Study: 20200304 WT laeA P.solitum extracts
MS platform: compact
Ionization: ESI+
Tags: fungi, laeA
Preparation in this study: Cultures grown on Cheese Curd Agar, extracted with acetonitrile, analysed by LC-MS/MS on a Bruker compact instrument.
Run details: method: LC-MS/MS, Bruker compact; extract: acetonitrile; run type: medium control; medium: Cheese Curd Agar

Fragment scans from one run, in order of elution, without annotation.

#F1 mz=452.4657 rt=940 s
133.0840 35
186.0840 22
449.2862 34
450.2898 999

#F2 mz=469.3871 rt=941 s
116.0516 18
133.0841 7
172.1136 40
268.0518 6
286.0333 6
467.3698 123
469.3849 999

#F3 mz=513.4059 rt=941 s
133.0847 12
177.1126 7
511.3969 69
513.4108 999

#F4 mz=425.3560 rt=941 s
113.1222 11
130.1596 11
185.1153 12
189.0191 11
239.1393 10
315.1262 16
318.2356 48
320.2481 21
336.1882 10
341.1993 11
423.1921 13
423.3428 69
423.4458 11
425.3575 999

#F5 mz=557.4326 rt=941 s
129.9895 8
133.0877 41
174.1284 32
195.0941 7
214.1524 8
295.0714 10
357.0752 9
371.2507 10
512.3071 9
516.4880 11
542.3391 9
550.7755 8
555.4201 71
557.4377 999

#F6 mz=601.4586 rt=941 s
121.0660 53
127.1507 48
129.0471 94
133.0880 94
133.9836 51
253.1444 51
254.2411 53
270.2592 52
431.2455 51
443.2768 51
599.1478 70
599.4629 225
599.5630 65
601.4596 999

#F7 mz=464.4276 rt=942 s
97.1060 179
107.9753 163
133.0847 999
134.0878 141
151.0970 141
177.1116 196
193.1007 141
200.1071 141
228.0554 157
255.0148 168
337.1645 201
379.2515 155
445.3307 163
462.2967 709

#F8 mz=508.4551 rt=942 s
97.0982 289
99.1137 413
113.1285 471
133.0851 768
163.1515 293
169.1986 256
175.1301 438
177.1042 277
211.0030 351
227.1972 454
232.1033 314
239.1631 334
320.2903 293
506.3374 999

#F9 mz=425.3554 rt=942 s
97.0985 6
115.0798 6
133.0825 18
151.0985 10
169.1908 6
189.0160 9
253.1510 6
315.1120 9
318.2412 25
319.2508 8
320.2656 17
351.1341 7
423.3481 50
425.3581 999

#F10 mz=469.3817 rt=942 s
116.0520 16
172.1140 19
173.1206 8
467.3654 79
469.3857 999

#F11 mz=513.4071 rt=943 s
113.1352 5
133.0845 28
177.1033 8
511.3190 5
511.3954 88
511.4949 8
513.4111 999

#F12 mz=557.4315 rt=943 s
133.0875 58
174.1289 68
177.1111 37
213.2285 22
214.1614 45
319.2712 17
371.2603 64
372.2485 21
531.3961 16
542.3546 31
542.4124 21
555.3465 24
555.4258 158
557.4382 999

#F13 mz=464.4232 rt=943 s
113.1465 471
130.1555 462
133.0892 990
137.0946 518
195.1300 490
261.2504 547
283.1880 839
381.3860 575
398.8845 481
421.4092 452
461.3447 471
462.2685 443
462.3048 999
462.3582 792

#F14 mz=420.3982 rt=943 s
107.0735 170
114.1400 173
119.0826 278
133.1188 212
139.0689 170
141.0971 193
149.0224 176
151.0903 255
199.0999 235
293.1328 268
336.2440 287
417.2636 173
418.2844 999
418.4580 170

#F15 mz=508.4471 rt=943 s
117.0182 400
133.0845 999
151.1133 331
159.0695 362
214.1003 356
265.0770 387
318.2318 662
319.2413 400
336.2520 437
359.2309 505
425.3655 493
438.2609 468
506.3481 637
506.4174 456

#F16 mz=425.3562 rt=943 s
133.0835 31
189.0200 21
215.9100 15
224.9896 13
301.1359 31
315.1085 18
316.1251 19
316.2224 17
318.2374 53
320.2542 47
336.2352 19
423.3459 99
423.3909 39
425.3580 999

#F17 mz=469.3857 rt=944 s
116.0527 43
128.1409 8
128.1530 9
133.0838 27
149.1323 10
151.0941 8
169.1964 10
172.1131 97
177.1074 13
189.0642 8
289.8948 10
427.3479 8
467.3666 214
469.3843 999

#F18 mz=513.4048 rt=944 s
97.1063 15
116.0533 9
117.0866 10
133.0871 35
134.0887 25
169.1907 8
172.1083 17
256.2498 8
320.2629 12
408.7853 10
425.2379 11
511.3202 9
511.3933 290
513.4102 999

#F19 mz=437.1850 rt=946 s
237.1286 732
303.1198 799
315.1414 746
350.1866 999
350.2305 986
393.2256 839
393.3379 666
395.1863 679
435.3279 839

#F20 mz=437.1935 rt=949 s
116.0513 45
133.0863 43
205.0928 42
281.1526 49
303.1225 121
303.1714 45
353.1207 63
361.1962 42
435.2569 115
437.1946 999

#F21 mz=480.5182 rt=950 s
116.0526 34
133.0861 35
172.1122 71
256.2635 49
278.0947 177
279.0941 35
280.0984 45
312.0836 276
314.1004 58
437.3159 49
437.3501 38
452.2149 31
478.3231 43
480.5127 999

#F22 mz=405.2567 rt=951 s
98.0364 16
119.0824 21
142.0594 31
171.0625 24
196.1124 46
293.1338 61
293.1673 27
295.1414 18
318.2282 22
319.2491 24
320.2568 15
390.2219 24
391.2200 19
405.2612 999

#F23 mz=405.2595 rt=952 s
107.0854 20
112.0477 22
119.0849 33
142.0838 16
196.1088 38
196.1281 24
197.1181 16
293.1441 29
315.1757 20
318.2378 18
390.2254 43
391.2223 24
393.1708 17
405.2600 999

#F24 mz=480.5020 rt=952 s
116.0532 546
172.1090 356
256.2639 692
261.1613 375
269.0916 322
278.0998 833
280.0955 921
312.0835 999
313.0904 716
314.0770 458
319.1809 312
334.2362 341
371.1292 380
478.3104 419

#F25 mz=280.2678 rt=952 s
95.0844 999
97.0678 177
97.1001 421
100.0747 353
100.1086 159
105.0682 201
107.0858 466
109.1012 286
111.0815 223
114.0886 305
121.0999 154
125.0953 161
135.1159 195
240.2685 169

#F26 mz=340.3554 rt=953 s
95.0860 113
97.0620 64
97.0992 51
100.0767 123
100.1082 49
107.0861 75
116.1034 69
121.0993 147
125.0932 63
149.1325 78
173.1273 58
214.2254 73
338.2829 59
340.3600 999

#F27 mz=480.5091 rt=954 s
109.0991 327
116.0497 314
140.1396 352
172.1185 436
228.2256 448
256.2612 570
278.0959 416
278.1205 448
279.1644 320
285.0168 339
312.0727 999
313.0752 339
320.2573 628
478.3405 391

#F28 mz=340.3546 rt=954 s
95.0863 77
97.1012 153
98.1032 68
102.0912 230
107.0851 131
109.1015 69
111.0768 102
111.1206 63
114.0930 57
116.1057 97
128.1056 77
153.1242 107
163.1451 62
340.3552 999

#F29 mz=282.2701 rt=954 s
95.0852 999
97.0683 511
97.1012 675
99.0755 148
100.0744 347
100.1129 130
107.0838 427
109.0991 342
111.0807 385
114.0921 364
116.1048 171
121.1005 221
125.0931 157
134.0958 158

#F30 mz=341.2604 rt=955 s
95.0848 337
100.0737 824
102.0932 708
107.0849 506
109.0989 999
111.1140 396
116.1135 318
121.1062 318
123.1205 441
133.1069 669
134.0740 318
156.1441 357
228.2348 318
281.3066 318

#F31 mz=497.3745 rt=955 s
95.0467 36
133.0885 37
192.0821 42
278.0968 37
285.1317 36
342.1995 37
354.1112 36
371.1331 36
382.2104 42
392.3188 41
481.2280 43
494.3108 76
495.3264 447
497.3773 999

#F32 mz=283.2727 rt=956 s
95.0849 999
97.0634 444
97.0998 898
98.1042 197
100.0753 766
100.1157 185
107.0826 330
109.1022 509
111.0795 233
111.1131 241
114.0904 209
121.1017 342
135.1137 376
149.1350 215

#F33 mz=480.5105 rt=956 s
116.0514 76
172.1203 41
195.1106 23
228.2508 28
231.1969 24
256.2613 72
278.0885 23
327.2097 24
353.2052 23
428.6691 23
469.0129 32
478.3062 26
478.4481 27
480.5119 999

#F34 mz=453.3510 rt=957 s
95.0872 82
107.0683 80
185.9770 100
187.9799 80
204.1869 84
320.2655 171
355.1985 116
367.1567 92
383.3598 84
411.1585 80
450.2793 88
450.3289 124
451.2905 662
453.3483 999

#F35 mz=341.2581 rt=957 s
95.0865 999
102.0883 999
109.0676 480
111.1141 807
112.1183 672
131.1257 452
135.1225 797
141.1267 538
150.1339 519
154.1468 461
169.1184 509
202.9530 567
216.1531 490
322.3124 490

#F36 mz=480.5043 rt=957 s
95.0502 478
116.0521 999
125.1005 399
172.1115 500
228.2406 842
242.2809 592
256.2654 927
266.1391 399
278.1042 657
314.0781 428
472.2972 385
478.2708 578
478.3312 678
478.3773 585

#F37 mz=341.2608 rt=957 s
95.0869 194
97.0711 162
100.0749 131
102.0906 328
109.1015 140
111.0776 123
116.1048 121
127.1122 170
141.1300 115
155.1418 154
193.0589 178
233.2502 119
305.1734 192
341.2621 999

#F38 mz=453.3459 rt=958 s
144.0778 104
155.0673 163
183.1371 183
219.0973 108
273.0664 108
318.2355 293
320.2626 101
329.1137 130
332.1747 146
334.2185 104
450.2783 165
451.2985 999
451.3776 346
453.3477 648

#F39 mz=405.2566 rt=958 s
112.0509 26
119.0842 21
142.0640 18
196.1105 65
220.1262 11
232.0874 19
292.1279 10
293.1383 53
318.2382 15
331.2154 14
333.1637 11
391.2108 19
403.2264 24
405.2591 999

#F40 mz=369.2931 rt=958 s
100.0778 137
156.9863 76
158.0993 84
180.1039 83
199.1334 94
200.1947 107
221.0666 91
255.2614 119
270.2758 91
283.2864 98
300.1568 76
324.3262 223
324.3735 81
369.2985 999

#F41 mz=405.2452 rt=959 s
119.0847 438
120.0834 345
196.1069 999
197.1120 175
212.1126 199
247.0502 187
293.1343 654
294.1353 155
300.2238 254
318.2347 266
336.2452 178
390.2273 386
403.1710 222
403.2641 301

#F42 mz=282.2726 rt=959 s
95.0849 999
97.0640 495
97.1032 688
100.0767 615
107.0852 395
108.0833 140
109.0995 326
111.0790 267
111.1129 317
114.0923 236
121.1027 222
128.1098 176
135.1182 232
142.1222 145

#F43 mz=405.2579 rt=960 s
119.0852 27
182.1583 18
196.1211 31
288.1679 16
292.1186 17
293.1347 20
293.1585 18
318.2511 22
319.2433 15
320.2409 13
390.2148 22
391.2310 20
403.2553 17
405.2601 999

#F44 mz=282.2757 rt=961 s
95.0854 553
96.0880 193
97.0643 401
97.1005 999
100.0756 170
107.0854 366
110.1048 154
111.0778 198
114.0901 247
119.0882 140
121.0992 251
125.0958 186
134.0923 198
135.1235 221

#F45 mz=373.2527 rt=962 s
128.1357 24
158.0959 29
159.1013 37
227.0251 26
263.0888 26
283.2627 50
288.1194 24
288.1522 34
302.1454 25
342.2083 35
371.2411 52
371.2601 53
371.2992 43
373.2550 999

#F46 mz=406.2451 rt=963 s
119.0854 418
129.9879 271
134.1179 251
142.0576 565
157.0612 302
182.0425 426
183.1159 235
196.1181 864
197.1175 398
293.1346 999
294.1420 243
320.2673 621
390.2254 406
392.2343 263

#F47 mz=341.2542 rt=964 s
95.0844 999
97.1075 884
102.0918 540
119.0983 815
147.1235 528
173.0696 505
179.9858 528
209.1319 482
213.1079 494
246.0413 758
255.0778 459
273.1643 712
289.1780 712
325.1442 632

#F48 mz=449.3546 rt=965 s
98.0343 14
111.0384 20
112.0481 22
156.0746 41
186.0789 30
215.0935 22
337.1551 52
337.2319 204
338.1620 16
338.2352 41
378.2056 13
447.2993 17
449.3556 999

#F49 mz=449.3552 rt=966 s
127.0360 20
141.0494 10
156.0720 16
199.0900 16
215.0877 11
215.1172 13
225.1105 16
282.2688 11
337.1595 32
337.2360 210
338.2429 37
447.2628 27
447.3080 34
449.3568 999

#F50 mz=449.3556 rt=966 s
111.0408 20
114.0589 17
130.1719 18
141.0501 18
142.0582 24
149.0184 23
156.0780 31
186.0824 37
315.2944 21
337.1613 25
337.2368 239
338.2399 64
447.3173 31
449.3550 999

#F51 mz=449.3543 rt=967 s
127.0356 19
142.0591 24
156.0735 23
156.0952 21
170.0879 20
186.0802 20
199.0882 29
215.0842 33
337.1664 30
337.2377 125
338.2380 108
408.2700 19
447.3286 25
449.3525 999

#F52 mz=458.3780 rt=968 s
313.1649 506
320.2661 893
331.1119 999
456.3531 874

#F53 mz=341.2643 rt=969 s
95.0844 315
98.1035 117
107.0877 92
108.0869 211
109.0958 140
109.8719 100
112.1119 83
119.0899 81
128.1084 88
129.9931 88
195.1260 136
232.0905 150
339.3952 111
341.2612 999

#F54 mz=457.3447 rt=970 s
133.0280 8
149.0196 8
151.0284 8
185.1142 13
189.0272 7
200.2099 8
315.1151 21
320.2513 13
329.0870 7
369.2480 8
427.2066 9
455.3337 9
455.3839 12
457.3482 999

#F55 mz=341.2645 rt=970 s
95.0843 283
108.0840 69
114.1303 77
115.9663 143
119.0622 71
122.1121 78
129.9975 71
135.1120 75
173.1290 81
200.2105 75
207.0989 74
232.0804 68
339.1281 77
341.2610 999

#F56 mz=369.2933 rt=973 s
129.9896 73
158.1016 180
174.1305 129
194.0468 70
210.1384 104
217.2123 86
240.2608 83
261.0781 78
261.1508 94
271.1748 80
283.2584 75
324.3177 202
325.3273 72
369.2964 999

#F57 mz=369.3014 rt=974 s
165.9744 260
184.2076 300
194.1075 260
214.1721 290
217.1121 275
219.0231 260
219.0579 290
262.1627 310
285.3019 310
286.3163 280
314.2442 265
324.3167 999
324.3568 465
367.1579 330

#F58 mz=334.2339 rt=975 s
95.0850 99
116.0773 114
119.0862 999
133.0894 101
133.1075 118
163.1495 105
165.0303 99
194.1119 107
219.1710 131
240.2699 410
251.1472 127
274.1522 99
332.2213 150
332.3349 170

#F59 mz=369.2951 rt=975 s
97.0603 136
176.0237 166
181.0480 190
215.0475 130
232.0909 181
278.2121 136
285.3065 142
311.1332 148
311.3110 163
324.3187 246
324.3417 157
325.3417 157
367.2066 210
369.2975 999

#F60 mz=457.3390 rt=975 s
117.0939 383
117.9585 375
168.1124 411
253.0710 411
259.0724 446
313.1745 517
320.2462 978
323.1437 397
331.1236 680
332.1219 638
348.2069 574
350.2218 510
455.3351 999
455.4716 375
